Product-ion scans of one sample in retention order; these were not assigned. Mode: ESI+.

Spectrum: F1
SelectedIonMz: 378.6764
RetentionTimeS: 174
mz: [263.1206, 251.1313, 235.0908, 234.1073, 224.1616, 223.1399, 209.0760, 176.1043, 173.1145, 166.0489, 129.0925, 120.0714, 116.0610, 110.0617]
rel: [36, 16, 48, 25, 15, 18, 15, 21, 38, 24, 54, 100, 29, 73]

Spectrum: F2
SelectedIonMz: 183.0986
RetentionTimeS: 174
mz: [181.0606, 168.0538, 167.0817, 167.0504, 166.0522, 142.0541, 140.0360, 140.0078, 133.0655, 126.0274, 120.0718, 116.0450, 115.0448, 69.0489]
rel: [12, 45, 9, 15, 21, 28, 17, 10, 10, 10, 11, 13, 100, 10]

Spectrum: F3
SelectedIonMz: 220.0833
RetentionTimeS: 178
mz: [204.0781, 173.0860, 172.0838, 150.0456, 133.0230, 126.0817, 126.0070, 105.0459, 104.0452, 102.0478, 96.0729, 91.0147, 87.0212, 83.9781]
rel: [18, 17, 46, 48, 100, 66, 15, 17, 70, 16, 45, 19, 18, 17]

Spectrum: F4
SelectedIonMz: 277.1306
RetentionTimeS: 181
mz: [204.1212, 175.1084, 171.1004, 149.0083, 147.0788, 136.0650, 135.0791, 135.0522, 130.0524, 120.0708, 119.0408, 107.0413, 103.0434, 86.0893]
rel: [17, 27, 18, 21, 17, 29, 15, 14, 14, 100, 14, 38, 13, 13]

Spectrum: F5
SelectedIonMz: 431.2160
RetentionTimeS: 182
mz: [230.1023, 229.0999, 203.1235, 202.1111, 201.1079, 199.1663, 184.0820, 183.0965, 155.1050, 129.0927, 127.0765, 110.0613, 87.0933, 86.0895]
rel: [3, 22, 19, 11, 100, 4, 4, 6, 7, 7, 3, 4, 4, 27]

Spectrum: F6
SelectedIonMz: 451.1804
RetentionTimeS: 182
mz: [451.1800, 394.1815, 393.1798, 338.1769, 198.1081, 197.1096, 189.0726, 187.0576, 166.0764, 159.0634, 143.0701, 129.0935, 120.0707, 86.0882]
rel: [100, 8, 28, 6, 4, 4, 4, 8, 4, 14, 4, 5, 18, 7]

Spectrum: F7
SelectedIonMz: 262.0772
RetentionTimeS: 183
mz: [262.0774, 244.0678, 236.0709, 235.0686, 220.0798, 219.0748, 218.0628, 217.0598, 216.0511, 207.0741, 206.0667, 190.0514, 120.0709]
rel: [100, 4, 2, 9, 4, 22, 14, 58, 4, 2, 2, 3, 6]

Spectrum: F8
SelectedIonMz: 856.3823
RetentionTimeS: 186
mz: [856.3791, 644.2894, 643.2847, 610.2775, 497.2412, 497.2024, 496.2421, 468.2504, 398.1826, 397.1807, 369.1872, 284.1049, 186.1117, 155.0706]
rel: [25, 33, 100, 16, 9, 7, 28, 8, 12, 55, 22, 65, 12, 15]

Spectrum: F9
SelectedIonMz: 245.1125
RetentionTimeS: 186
mz: [245.1126, 217.1183, 172.1008, 155.0668, 154.0640, 153.0556, 148.0663, 131.0396, 126.0703, 120.0726, 112.0185, 105.0634, 103.0471, 98.0529]
rel: [7, 9, 16, 8, 100, 18, 5, 5, 5, 65, 6, 6, 17, 14]

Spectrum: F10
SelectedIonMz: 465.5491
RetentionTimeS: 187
mz: [452.1589, 323.1264, 314.1476, 306.1007, 276.1363, 267.0894, 252.0914, 215.1234, 201.0728, 173.0813, 155.0718, 129.0935, 110.0626, 86.0896]
rel: [28, 37, 20, 21, 41, 18, 18, 21, 19, 19, 21, 100, 73, 26]

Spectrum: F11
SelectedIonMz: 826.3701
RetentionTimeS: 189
mz: [826.3738, 535.2862, 507.2952, 503.2161, 502.2155, 422.2099, 325.1651, 260.1788, 212.0891, 211.1296, 183.1372, 171.0628, 155.0704, 129.0927]
rel: [100, 12, 9, 10, 40, 13, 17, 11, 20, 13, 17, 9, 9, 18]

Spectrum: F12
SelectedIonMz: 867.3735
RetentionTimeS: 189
mz: [867.3746, 605.2617, 577.2701, 414.1698, 286.1250, 263.1191, 244.1138, 226.1394, 189.0749, 171.0637, 155.0714, 143.0708, 129.0922, 127.0777]
rel: [100, 69, 28, 33, 17, 16, 17, 15, 33, 30, 23, 20, 27, 19]

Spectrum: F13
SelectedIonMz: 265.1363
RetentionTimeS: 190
mz: [205.0586, 203.1380, 191.0581, 185.0586, 182.0688, 181.0630, 180.0510, 154.0538, 145.0516, 141.0267, 137.0653, 130.0593, 120.0709, 105.0315]
rel: [8, 8, 6, 6, 23, 100, 6, 24, 8, 6, 6, 8, 30, 6]

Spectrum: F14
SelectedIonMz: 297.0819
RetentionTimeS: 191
mz: [253.1349, 236.0413, 223.0190, 208.0441, 195.0224, 183.0614, 181.0280, 171.0318, 169.9825, 167.0282, 140.0580, 120.0718, 105.0632, 103.0460]
rel: [15, 12, 18, 45, 24, 100, 15, 12, 12, 33, 35, 21, 13, 15]

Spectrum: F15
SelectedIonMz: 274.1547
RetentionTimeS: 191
mz: [258.0096, 239.9917, 231.1554, 211.1289, 156.0214, 144.0641, 143.0699, 132.0926, 120.0679, 115.0770, 103.0455, 98.0515, 87.0942, 86.0893]
rel: [9, 10, 7, 14, 6, 6, 21, 7, 8, 100, 9, 13, 6, 19]

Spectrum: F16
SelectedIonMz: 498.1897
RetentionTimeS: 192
mz: [498.1907, 467.6943, 467.1908, 448.1681, 447.6690, 439.1605, 424.6696, 399.1458, 363.1535, 328.1264, 306.1216, 209.0762, 181.0844, 120.0709]
rel: [41, 38, 100, 38, 61, 21, 17, 56, 17, 17, 16, 20, 31, 22]

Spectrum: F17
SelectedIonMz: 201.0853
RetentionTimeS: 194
mz: [160.0653, 159.0776, 158.0706, 143.0574, 142.0535, 140.0381, 138.0466, 133.0721, 132.0694, 131.0572, 130.0541, 117.0472, 116.0401, 115.0442]
rel: [7, 61, 18, 18, 32, 10, 8, 24, 100, 16, 42, 42, 16, 32]

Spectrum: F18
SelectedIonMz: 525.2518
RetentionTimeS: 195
mz: [525.2512, 416.1186, 399.0907, 314.0746, 212.0884, 203.0520, 183.1357, 175.0580, 157.0498, 130.0405, 129.0922, 120.0719, 115.0405, 86.0899]
rel: [100, 10, 7, 4, 4, 10, 5, 5, 9, 4, 6, 5, 4, 7]

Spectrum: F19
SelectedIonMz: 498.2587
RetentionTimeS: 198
mz: [498.2560, 467.7632, 467.2552, 448.2332, 447.7322, 399.1997, 327.6678, 189.0997, 183.1604, 181.1082, 155.0925, 129.1084, 120.0872, 110.0784]
rel: [72, 40, 91, 45, 79, 62, 42, 34, 42, 45, 36, 45, 100, 33]

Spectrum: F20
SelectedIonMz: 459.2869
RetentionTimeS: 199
mz: [360.2139, 264.1585, 263.1550, 201.1344, 197.1390, 171.0835, 169.1435, 136.0817, 129.1110, 126.0621, 120.0873, 98.0664, 86.1025, 84.0849]
rel: [64, 13, 100, 22, 16, 13, 28, 23, 34, 14, 37, 12, 19, 18]

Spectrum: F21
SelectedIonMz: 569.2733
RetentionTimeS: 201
mz: [569.2741, 288.1018, 285.1227, 284.1197, 171.0632, 169.1225, 136.0666, 131.0614, 130.0560, 129.0935, 120.0718, 110.0635, 86.0913, 84.0387]
rel: [100, 3, 4, 12, 2, 3, 4, 3, 9, 8, 5, 3, 2, 3]

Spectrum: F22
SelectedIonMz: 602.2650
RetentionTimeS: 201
mz: [560.2376, 517.2648, 230.1223, 229.1013, 226.1036, 211.1305, 209.0773, 183.1363, 181.0866, 171.0631, 129.0929, 120.0717, 110.0639, 86.0899]
rel: [50, 65, 81, 54, 100, 51, 80, 60, 65, 64, 63, 74, 61, 69]

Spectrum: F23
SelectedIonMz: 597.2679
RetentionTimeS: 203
mz: [479.1458, 431.1479, 388.2307, 350.1124, 344.1229, 332.0895, 245.0613, 240.1188, 235.0934, 207.0990, 203.0528, 201.1097, 129.0936, 120.0729]
rel: [11, 13, 11, 12, 11, 24, 25, 24, 13, 41, 14, 11, 55, 100]

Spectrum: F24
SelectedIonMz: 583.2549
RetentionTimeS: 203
mz: [583.2541, 525.2510, 201.1076, 189.0726, 171.0647, 169.1223, 155.0714, 136.0643, 130.0937, 129.0941, 127.0801, 120.0732, 110.0621, 84.0387]
rel: [100, 22, 18, 11, 13, 11, 22, 18, 11, 25, 12, 21, 20, 11]

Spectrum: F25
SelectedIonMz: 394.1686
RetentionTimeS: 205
mz: [244.0844, 201.1093, 185.1554, 184.0864, 183.1005, 166.0751, 155.1084, 136.0629, 129.0962, 121.0748, 120.0723, 112.0666, 110.0889, 86.0903]
rel: [10, 100, 10, 15, 11, 11, 26, 13, 14, 14, 46, 12, 9, 26]

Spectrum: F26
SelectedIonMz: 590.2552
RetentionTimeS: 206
mz: [590.2542, 493.1390, 478.1768, 477.1755, 432.1735, 431.1713, 378.1108, 360.1017, 351.1933, 350.1909, 263.0521, 237.1109, 235.0586, 129.0969]
rel: [100, 3, 16, 56, 3, 5, 13, 3, 6, 32, 6, 20, 3, 4]

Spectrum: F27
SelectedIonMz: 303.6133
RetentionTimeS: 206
mz: [297.0291, 287.0438, 269.0327, 251.0233, 241.0394, 224.0696, 223.0300, 182.0768, 169.1277, 158.0079, 152.0623, 139.9955, 120.0753, 84.0404]
rel: [43, 40, 100, 63, 50, 37, 75, 32, 26, 44, 28, 95, 31, 32]

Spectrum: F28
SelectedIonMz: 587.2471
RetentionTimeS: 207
mz: [478.1781, 477.1760, 431.1724, 379.1173, 378.1111, 351.1936, 350.1895, 237.1110, 197.1202, 169.1244, 129.0975, 127.0809, 120.0748, 86.0925]
rel: [16, 100, 11, 12, 31, 9, 65, 32, 10, 29, 17, 9, 12, 9]

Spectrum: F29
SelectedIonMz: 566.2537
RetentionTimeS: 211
mz: [407.2028, 336.1335, 308.1371, 305.1619, 289.1335, 288.1322, 231.1111, 204.1203, 203.1176, 189.0651, 177.0988, 155.1148, 132.0627, 120.0782]
rel: [31, 13, 15, 13, 12, 57, 60, 11, 100, 20, 23, 53, 67, 50]

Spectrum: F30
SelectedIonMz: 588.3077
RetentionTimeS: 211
mz: [475.1885, 262.1480, 261.1387, 245.1032, 226.1146, 215.1307, 187.1434, 183.1464, 136.0735, 129.0987, 127.0822, 120.0789, 110.0681, 86.0945]
rel: [27, 27, 35, 38, 30, 38, 37, 49, 38, 89, 30, 46, 33, 100]

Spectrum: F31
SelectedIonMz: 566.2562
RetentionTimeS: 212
mz: [407.2052, 336.1333, 308.1394, 305.1627, 288.1330, 279.1297, 231.1121, 204.1212, 203.1185, 189.0668, 177.0999, 155.1157, 132.0636, 120.0789]
rel: [29, 11, 15, 14, 57, 16, 59, 13, 100, 21, 34, 63, 57, 50]

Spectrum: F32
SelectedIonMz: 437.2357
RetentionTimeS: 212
mz: [301.1421, 287.0988, 276.1654, 272.1245, 261.1421, 226.1160, 185.1633, 173.0507, 130.1027, 129.0997, 121.0837, 120.0788, 85.0815, 84.0789]
rel: [7, 13, 12, 9, 9, 11, 10, 12, 9, 100, 8, 62, 7, 28]

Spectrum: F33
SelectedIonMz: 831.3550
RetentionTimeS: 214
mz: [831.3500, 645.2587, 570.2905, 455.2709, 261.1317, 227.1623, 211.0837, 199.1699, 171.0680, 155.0723, 148.0518, 129.0957, 102.0491, 86.0921]
rel: [18, 16, 20, 18, 100, 21, 29, 21, 17, 17, 47, 30, 20, 23]

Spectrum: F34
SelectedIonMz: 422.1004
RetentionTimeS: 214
mz: [422.1004, 272.0459, 271.0454, 202.0943, 178.0778, 167.1070, 153.0643, 152.0624, 135.0572, 134.0527, 129.0966, 124.0687, 110.0636, 86.0917]
rel: [27, 11, 50, 5, 6, 5, 10, 100, 6, 79, 8, 10, 7, 5]

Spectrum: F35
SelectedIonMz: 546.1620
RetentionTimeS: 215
mz: [546.1594, 418.1287, 417.1265, 383.1399, 313.0987, 229.1056, 187.0940, 159.0834, 153.0953, 136.0675, 129.0952, 120.0731, 115.0794, 110.0646]
rel: [100, 15, 17, 16, 23, 19, 19, 19, 15, 14, 36, 26, 16, 17]

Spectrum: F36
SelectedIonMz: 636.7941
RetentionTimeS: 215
mz: [411.1956, 343.1369, 259.0751, 241.0652, 230.0614, 228.1186, 211.0944, 201.1083, 200.1238, 183.1012, 148.0508, 129.0938, 102.0473, 86.0900]
rel: [20, 100, 72, 34, 23, 44, 20, 20, 20, 30, 33, 37, 20, 39]

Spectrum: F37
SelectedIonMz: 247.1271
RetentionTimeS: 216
mz: [175.1195, 174.1161, 157.0898, 156.0776, 148.0668, 129.0590, 121.0757, 120.0724, 118.0574, 117.0611, 113.0271, 105.0615, 103.0472, 91.0477]
rel: [15, 69, 9, 11, 7, 7, 11, 100, 9, 10, 26, 9, 20, 11]

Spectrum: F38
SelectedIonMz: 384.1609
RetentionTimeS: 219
mz: [384.1593, 362.0562, 301.1193, 246.1525, 205.1087, 204.9818, 202.0845, 199.0582, 198.0789, 178.1001, 132.0831, 129.0891, 123.1056, 120.0673]
rel: [83, 43, 72, 43, 100, 44, 46, 46, 50, 42, 49, 60, 49, 51]

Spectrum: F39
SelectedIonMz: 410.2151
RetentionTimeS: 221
mz: [342.1702, 230.0997, 229.0994, 218.1311, 207.0449, 201.1056, 199.1620, 147.1011, 136.0635, 130.0921, 129.0901, 120.0703, 86.0877, 84.0721]
rel: [16, 15, 15, 19, 12, 61, 22, 27, 18, 12, 27, 100, 28, 11]

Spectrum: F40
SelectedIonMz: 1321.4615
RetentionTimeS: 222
mz: [1321.4615, 1118.3978, 1117.3982, 1104.3698, 1103.3734, 931.3370, 764.2159, 713.2474, 687.2838, 598.2281, 559.2482, 469.1927, 340.1606, 227.0861]
rel: [100, 26, 33, 19, 36, 25, 23, 20, 18, 16, 12, 22, 42, 34]

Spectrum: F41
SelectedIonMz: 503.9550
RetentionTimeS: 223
mz: [383.1799, 286.1302, 260.1892, 229.1120, 201.1164, 187.1362, 186.1174, 155.0772, 143.1136, 139.0846, 129.0982, 120.0759, 84.0778, 84.0422]
rel: [26, 18, 18, 21, 38, 16, 35, 46, 15, 15, 100, 26, 22, 20]

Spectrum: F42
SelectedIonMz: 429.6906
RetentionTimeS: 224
mz: [421.1719, 373.1633, 372.6551, 337.6602, 337.1602, 336.6602, 301.1461, 258.1086, 211.1373, 209.1594, 185.1606, 185.0818, 129.1002, 120.0775]
rel: [27, 33, 31, 56, 100, 96, 53, 36, 27, 30, 31, 37, 51, 28]

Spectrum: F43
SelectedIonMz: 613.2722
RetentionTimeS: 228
mz: [613.2725, 547.7496, 525.2514, 524.7534, 475.2206, 467.2113, 453.2096, 263.1349, 226.1510, 217.1296, 209.0895, 183.1473, 129.0995, 120.0777]
rel: [100, 46, 39, 38, 36, 41, 43, 85, 46, 49, 66, 35, 73, 70]

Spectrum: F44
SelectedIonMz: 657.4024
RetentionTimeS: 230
mz: [361.1965, 360.1952, 264.1447, 263.1422, 199.1822, 199.1467, 197.1311, 171.1504, 169.1351, 129.1038, 126.0558, 120.0826, 112.0874, 86.0954]
rel: [25, 100, 11, 48, 4, 12, 5, 16, 6, 10, 5, 11, 5, 4]

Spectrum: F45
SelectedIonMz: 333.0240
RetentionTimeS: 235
mz: [333.0229, 293.0571, 277.0482, 246.0756, 239.0758, 220.0494, 215.0671, 207.0305, 196.0664, 157.0676, 156.0772, 156.0576, 108.0309, 92.0360]
rel: [100, 11, 14, 14, 10, 9, 14, 15, 14, 16, 10, 17, 9, 11]

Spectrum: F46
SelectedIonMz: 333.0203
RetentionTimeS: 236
mz: [333.0187, 331.1626, 319.0227, 311.0362, 252.0740, 234.1130, 230.0559, 198.0413, 170.0560, 155.9907, 120.0651, 108.0287, 93.0312, 84.0830]
rel: [100, 12, 14, 12, 12, 11, 12, 14, 14, 13, 13, 19, 13, 12]

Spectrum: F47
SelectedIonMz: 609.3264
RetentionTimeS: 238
mz: [478.2399, 379.1753, 352.1850, 351.1825, 333.0462, 266.0985, 238.1057, 197.1171, 183.1390, 157.1237, 148.0493, 129.0954, 120.0725, 102.0499]
rel: [8, 36, 21, 100, 12, 41, 11, 8, 38, 9, 7, 21, 9, 8]

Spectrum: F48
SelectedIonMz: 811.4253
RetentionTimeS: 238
mz: [811.4247, 452.2628, 424.2686, 361.1747, 360.1720, 353.1986, 325.2054, 263.1242, 254.1359, 226.1433, 197.1178, 169.1239, 155.0739, 129.0936]
rel: [7, 20, 12, 21, 100, 25, 12, 26, 16, 7, 6, 6, 6, 6]

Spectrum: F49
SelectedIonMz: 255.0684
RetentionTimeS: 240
mz: [255.0680, 237.0559, 227.0752, 199.0775, 184.0495, 182.1016, 182.0708, 181.0653, 180.0783, 171.0803, 153.0701, 137.0247, 128.0619, 115.0546]
rel: [100, 21, 50, 70, 18, 21, 16, 32, 15, 15, 16, 29, 14, 15]

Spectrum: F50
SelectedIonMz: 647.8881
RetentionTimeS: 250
mz: [541.3133, 523.2962, 440.2589, 361.2047, 360.1988, 331.1695, 312.2005, 263.1440, 216.1277, 211.1506, 183.1539, 129.1066, 120.0824, 98.0630]
rel: [15, 10, 9, 19, 100, 9, 9, 71, 10, 11, 13, 12, 13, 8]

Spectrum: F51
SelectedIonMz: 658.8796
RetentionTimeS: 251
mz: [382.1806, 361.2070, 360.1997, 263.1450, 211.1464, 207.1224, 200.1450, 184.1568, 183.1557, 171.0800, 159.0932, 129.1044, 120.0841, 110.0749]
rel: [42, 77, 80, 100, 51, 25, 21, 27, 77, 30, 23, 69, 45, 19]

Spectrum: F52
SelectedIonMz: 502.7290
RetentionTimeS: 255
mz: [502.7308, 474.1875, 430.1984, 429.6956, 429.1967, 420.1909, 407.6848, 407.1828, 359.1591, 358.6613, 323.1576, 287.1321, 251.1033, 120.0771]
rel: [39, 22, 21, 46, 86, 35, 33, 66, 22, 27, 23, 37, 24, 100]

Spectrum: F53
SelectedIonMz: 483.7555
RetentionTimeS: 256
mz: [409.1966, 395.2551, 381.2022, 361.1837, 360.1822, 310.1323, 297.1923, 296.1897, 292.1214, 264.1342, 263.1327, 197.1230, 169.1298, 140.0673]
rel: [37, 39, 19, 19, 56, 27, 17, 77, 16, 21, 100, 97, 93, 25]

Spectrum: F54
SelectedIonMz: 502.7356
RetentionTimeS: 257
mz: [502.7339, 480.7206, 474.1961, 429.7030, 429.2013, 420.1961, 407.6905, 407.1895, 384.1863, 380.6747, 358.6631, 323.1639, 287.1347, 120.0788]
rel: [53, 18, 25, 30, 74, 18, 24, 60, 17, 17, 27, 26, 37, 100]

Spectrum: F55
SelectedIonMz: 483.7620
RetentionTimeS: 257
mz: [409.2010, 395.2585, 393.2439, 381.2080, 360.1861, 310.1346, 297.1955, 296.1921, 292.1254, 264.1369, 263.1351, 197.1260, 169.1313, 140.0690]
rel: [30, 31, 15, 27, 54, 32, 14, 75, 22, 22, 97, 85, 100, 23]

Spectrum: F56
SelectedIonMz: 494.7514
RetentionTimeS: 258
mz: [481.2333, 433.2352, 409.2017, 382.1683, 381.2061, 360.1862, 334.1687, 310.1332, 292.1248, 263.1353, 197.1259, 169.1311, 129.1003, 120.0785]
rel: [61, 32, 35, 68, 36, 31, 33, 40, 37, 40, 37, 100, 28, 60]

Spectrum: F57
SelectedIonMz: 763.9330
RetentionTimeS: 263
mz: [763.9279, 708.3965, 707.8939, 707.3902, 382.1743, 361.1929, 360.1913, 308.1953, 264.1409, 263.1386, 211.1435, 183.1494, 129.1011, 126.0531]
rel: [13, 16, 40, 29, 13, 34, 100, 8, 9, 55, 28, 30, 10, 13]

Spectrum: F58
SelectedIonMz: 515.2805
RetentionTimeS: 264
mz: [477.5814, 473.2519, 444.2182, 429.2327, 425.2000, 401.7111, 258.1524, 211.1449, 183.1485, 130.1065, 129.1047, 120.0811, 98.0596, 86.0958]
rel: [79, 82, 54, 53, 56, 43, 43, 56, 100, 46, 85, 78, 45, 89]

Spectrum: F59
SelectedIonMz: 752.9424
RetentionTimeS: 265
mz: [751.4334, 638.3502, 409.2443, 362.1980, 361.1950, 360.1921, 308.1971, 264.1427, 263.1394, 211.1442, 195.1129, 183.1497, 169.1328, 126.0546]
rel: [5, 5, 4, 3, 23, 100, 5, 11, 61, 6, 6, 4, 3, 5]

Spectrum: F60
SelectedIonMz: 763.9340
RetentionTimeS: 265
mz: [763.9300, 708.3924, 707.8915, 707.3897, 361.1958, 360.1917, 308.1984, 264.1425, 263.1387, 211.1443, 195.1126, 183.1492, 167.1183, 126.0546]
rel: [11, 13, 31, 33, 19, 100, 7, 8, 41, 26, 8, 31, 8, 12]

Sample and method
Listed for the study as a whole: Staphylococcus aureus, Staphylococcus haemolyticus, Acinetobacter pittii, Pantoea conspicua
MS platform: maXis
Preparation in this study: 50% MeOH extraction of bacterial isolates; C18 reversed-phase UHPLC, Bruker maXis Impact QTOF, positive mode LC-MS/MS, 5 uL injection.
Run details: material: bacterial isolate extract; method: C18 reversed phase, positive mode, maXis Impact; extract: 50% methanol
Dataset: Metabolome vs Metagenome Project
